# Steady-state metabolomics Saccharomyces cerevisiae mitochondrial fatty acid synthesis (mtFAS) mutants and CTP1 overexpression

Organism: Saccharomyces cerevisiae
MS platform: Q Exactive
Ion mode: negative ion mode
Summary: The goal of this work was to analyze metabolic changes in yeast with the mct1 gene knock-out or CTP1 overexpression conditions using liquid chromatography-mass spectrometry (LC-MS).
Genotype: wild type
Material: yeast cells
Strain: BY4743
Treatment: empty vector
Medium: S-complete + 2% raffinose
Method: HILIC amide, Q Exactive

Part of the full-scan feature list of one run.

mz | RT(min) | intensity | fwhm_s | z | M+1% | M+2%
89.025 | 12.44 | 2.7e7 | 1 | - | - | -
96.970 | 12.45 | 8.5e7 | 2 | - | - | -
540.054 | 12.45 | 6.8e7 | 6 | - | - | -
89.025 | 12.48 | 4.9e7 | 2 | - | - | -
78.959 | 12.49 | 5.2e7 | 3 | - | - | -
89.025 | 12.51 | 5.9e7 | 2 | - | - | -
575.019 | 12.52 | 2.6e7 | 12 | - | - | -
176.936 | 12.54 | 2.8e7 | 18 | - | - | -
439.086 | 12.54 | 1.6e9 | 9 | 1 | 14 | 4
89.025 | 12.54 | 6.5e7 | 1 | - | - | -
222.070 | 12.54 | 2.0e7 | 11 | - | - | -
71.014 | 12.55 | 2.1e7 | 5 | 1 | 5 | -
179.056 | 12.55 | 1.5e8 | 11 | - | - | -
341.109 | 12.55 | 1.1e8 | 10 | 1 | 15 | 3
559.045 | 12.55 | 4.9e7 | 10 | 1 | 15 | 6
161.046 | 12.55 | 4.2e7 | 11 | 1 | 9 | 1
323.098 | 12.55 | 3.6e7 | 11 | - | - | -
113.025 | 12.55 | 3.3e7 | 11 | - | - | -
221.067 | 12.56 | 2.1e8 | 11 | - | - | -
96.970 | 12.56 | 1.3e8 | 6 | - | - | -
377.085 | 12.56 | 2.1e7 | 12 | - | - | -
101.025 | 12.56 | 6.1e7 | 8 | 1 | 6 | -
143.035 | 12.56 | 2.2e7 | 11 | 1 | 8 | -
89.025 | 12.57 | 6.8e7 | 1 | 1 | 4 | -
78.959 | 12.58 | 6.5e7 | 4 | - | - | -
96.970 | 12.58 | 1.3e8 | 2 | - | - | -
78.959 | 12.59 | 6.3e7 | 1 | - | - | -
78.959 | 12.63 | 7.1e7 | 3 | - | - | -
184.986 | 12.65 | 2.3e7 | 9 | 1 | 5 | 2
470.151 | 12.66 | 9.5e7 | 5 | 1 | 19 | 4
96.960 | 12.68 | 2.7e7 | 2 | - | - | -
362.051 | 12.69 | 4.0e7 | 6 | 1 | 10 | 3
96.960 | 12.78 | 3.2e7 | 6 | - | - | -
259.022 | 12.79 | 1.3e8 | 5 | 1 | 7 | 2
191.020 | 12.82 | 5.3e7 | 4 | 1 | 7 | -
111.009 | 12.82 | 2.2e7 | 4 | 1 | 6 | -
426.022 | 12.82 | 4.2e7 | 4 | 1 | 11 | 3
763.191 | 12.83 | 5.2e7 | 4 | 1 | 29 | 8
78.959 | 12.84 | 2.6e7 | 2 | - | - | -
601.139 | 12.86 | 7.5e8 | 11 | 1 | 20 | -
1007.331 | 12.88 | 1.4e8 | 8 | - | - | -
549.167 | 12.89 | 2.0e8 | 8 | 1 | 21 | 6
564.186 | 12.89 | 6.4e7 | 9 | - | - | -
603.144 | 12.89 | 4.4e7 | 11 | 1 | 18 | 3
632.204 | 12.89 | 3.5e7 | 8 | - | - | -
546.167 | 12.89 | 2.1e7 | 8 | 1 | 27 | -
1009.337 | 12.90 | 2.2e7 | 8 | - | - | -
503.162 | 12.90 | 3.5e9 | 9 | 1 | 20 | 5
563.183 | 12.90 | 2.8e8 | 9 | - | - | -
1008.335 | 12.91 | 5.7e7 | 8 | - | - | -
539.138 | 12.91 | 4.6e7 | 8 | - | - | -
611.144 | 12.94 | 3.9e7 | 8 | - | - | -
425.080 | 12.94 | 5.8e7 | 7 | - | - | -
338.988 | 13.00 | 1.3e8 | 7 | 1 | 7 | -
96.970 | 13.02 | 3.3e7 | 1 | - | - | -
221.060 | 13.03 | 4.3e7 | 8 | - | - | -
96.970 | 13.04 | 3.2e7 | 2 | - | - | -
191.020 | 13.04 | 3.9e7 | 19 | 1 | 7 | -
78.959 | 13.06 | 2.7e7 | 4 | - | - | -
96.960 | 13.07 | 2.0e7 | 2 | - | - | -
96.970 | 13.07 | 3.3e7 | 15 | - | - | -
78.959 | 13.07 | 2.7e7 | 4 | - | - | -
96.960 | 13.10 | 2.3e7 | 2 | - | - | -
96.960 | 13.12 | 2.4e7 | 11 | - | - | -
128.036 | 13.14 | 5.8e7 | 76 | 1 | 6 | -
78.959 | 13.14 | 2.3e7 | 3 | - | - | -
78.959 | 13.18 | 2.0e7 | 2 | - | - | -
664.231 | 13.93 | 3.5e7 | 8 | - | - | -
128.036 | 14.23 | 3.2e7 | 2 | - | - | -
128.036 | 14.36 | 3.1e7 | 15 | - | - | -
469.204 | 15.39 | 5.2e7 | 17 | - | - | -
173.104 | 15.43 | 2.8e8 | 11 | - | - | -
131.083 | 15.44 | 1.8e8 | 12 | 1 | 6 | -
156.078 | 15.44 | 2.1e7 | 11 | 1 | 8 | -
145.098 | 15.48 | 1.0e9 | 4 | - | - | -
145.098 | 15.50 | 1.1e9 | 1 | 1 | 0 | -
146.102 | 15.52 | 6.0e7 | 12 | 1 | 6 | -
128.036 | 15.86 | 3.5e7 | 109 | 1 | 6 | -
128.036 | 16.49 | 2.6e7 | 42 | - | - | -
